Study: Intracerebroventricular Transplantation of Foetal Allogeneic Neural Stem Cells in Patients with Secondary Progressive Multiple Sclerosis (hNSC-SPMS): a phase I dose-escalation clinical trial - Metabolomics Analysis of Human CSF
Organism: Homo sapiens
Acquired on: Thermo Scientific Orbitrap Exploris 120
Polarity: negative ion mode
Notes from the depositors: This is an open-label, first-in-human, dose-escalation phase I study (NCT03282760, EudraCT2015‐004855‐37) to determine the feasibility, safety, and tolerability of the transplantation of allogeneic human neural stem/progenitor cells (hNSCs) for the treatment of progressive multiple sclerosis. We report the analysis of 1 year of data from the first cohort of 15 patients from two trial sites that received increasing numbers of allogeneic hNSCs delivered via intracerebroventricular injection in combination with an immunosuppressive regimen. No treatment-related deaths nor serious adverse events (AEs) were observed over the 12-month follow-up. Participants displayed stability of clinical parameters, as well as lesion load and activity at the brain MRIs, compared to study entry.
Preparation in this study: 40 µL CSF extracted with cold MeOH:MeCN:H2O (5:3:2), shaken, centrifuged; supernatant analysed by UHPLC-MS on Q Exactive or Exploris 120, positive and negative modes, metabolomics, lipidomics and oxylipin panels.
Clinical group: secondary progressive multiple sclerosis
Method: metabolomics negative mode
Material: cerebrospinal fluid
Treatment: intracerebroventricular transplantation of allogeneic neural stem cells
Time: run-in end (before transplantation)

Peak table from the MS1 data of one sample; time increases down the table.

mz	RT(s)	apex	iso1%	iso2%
203.9473	35	1.3e5	-	-
258.9946	35	1.1e5	-	-
91.0221	35	9.6e4	-	-
247.4414	35	8.0e4	-	-
362.8802	35	7.5e4	-	-
258.9281	35	7.4e4	-	-
256.9395	35	6.5e4	-	-
424.9015	35	6.5e4	-	-
259.0071	35	6.2e4	-	-
288.9875	35	1.2e6	-	-
254.9817	35	5.3e5	-	-
310.9691	35	4.0e5	-	-
442.8743	35	3.3e5	-	-
310.9534	35	3.2e5	11	38
366.8887	35	2.2e5	-	-
326.9341	35	2.1e5	-	-
444.8698	35	1.6e5	-	-
405.0286	35	1.3e5	-	-
538.9290	35	1.1e5	-	-
97.9595	35	9.8e4	-	-
348.8995	35	9.5e4	-	-
242.8913	35	9.2e4	-	-
132.9441	35	7.0e4	-	-
461.1463	35	6.6e4	40	-
237.9531	35	5.9e4	-	-
216.9094	35	3.3e5	-	-
536.9339	35	2.6e5	-	-
686.9130	35	5.9e4	-	-
98.9559	36	5.3e5	-	-
406.9924	36	2.2e5	-	-
420.9937	36	1.4e5	-	-
196.9231	36	1.3e5	-	-
348.8147	36	1.2e5	-	-
425.0031	36	1.0e5	-	-
121.0296	36	8.6e4	-	-
518.9613	36	6.1e4	-	-
135.8948	36	3.2e5	-	-
248.9784	36	2.2e5	-	-
304.8981	36	1.9e5	-	-
306.8944	36	1.3e5	-	-
137.8919	36	8.2e4	-	-
136.8917	36	1.0e6	-	-
195.0509	36	7.3e5	-	-
188.8565	36	6.2e5	-	-
94.9808	36	1.8e5	-	-
266.9404	36	1.5e5	-	-
242.0670	36	1.4e5	-	-
192.9583	36	1.3e5	-	-
178.9429	36	1.3e5	-	-
182.8977	36	1.2e5	-	-
154.9188	37	4.2e5	-	-
481.6595	37	2.9e5	39	-
208.8574	37	2.3e5	-	-
133.0143	37	2.3e5	-	-
174.0409	37	2.2e5	-	-
266.9015	37	1.9e5	-	-
210.0286	37	1.8e5	-	-
242.9913	37	1.8e5	-	-
188.0564	37	1.5e5	-	-
293.0450	37	1.5e5	-	-
302.0994	37	1.1e5	-	-
98.9644	37	1.0e5	-	-
286.9088	37	8.2e5	-	-
85.0294	37	7.1e5	-	-
178.9051	37	7.0e5	-	-
202.0722	37	4.9e5	-	-
264.9434	37	4.2e5	-	-
264.9055	37	3.2e5	-	-
208.9859	37	3.1e5	-	-
130.9986	37	2.7e5	-	-
145.0143	37	2.6e5	-	-
206.8605	37	2.4e5	-	-
180.9004	37	2.2e5	-	-
130.8891	37	2.1e5	-	-
220.9158	37	1.8e5	-	-
132.9002	37	1.6e5	-	-
599.1941	37	1.4e5	-	-
285.9113	37	1.3e5	-	-
142.9986	37	1.2e5	-	-
204.0335	37	1.2e5	-	-
217.0162	37	1.2e5	-	-
210.9830	37	1.1e5	-	-
78.9591	37	1.1e5	-	-
201.0708	37	8.9e4	-	-
154.9062	37	8.0e4	-	-
209.0303	37	3.5e5	-	-
197.8080	37	3.2e5	-	-
132.9368	37	2.9e5	-	-
189.0041	37	2.2e5	-	-
88.9880	37	2.1e5	-	-
128.0353	37	1.9e5	-	-
294.7089	37	1.8e5	-	-
154.9987	37	1.5e5	-	-
156.9158	37	1.3e5	-	-
296.7051	37	9.2e4	-	-
140.9665	37	9.1e4	-	-
396.1148	37	9.0e4	-	-
341.0725	37	7.2e4	-	-
155.8657	37	7.0e4	-	-
497.0929	37	5.9e5	-	-
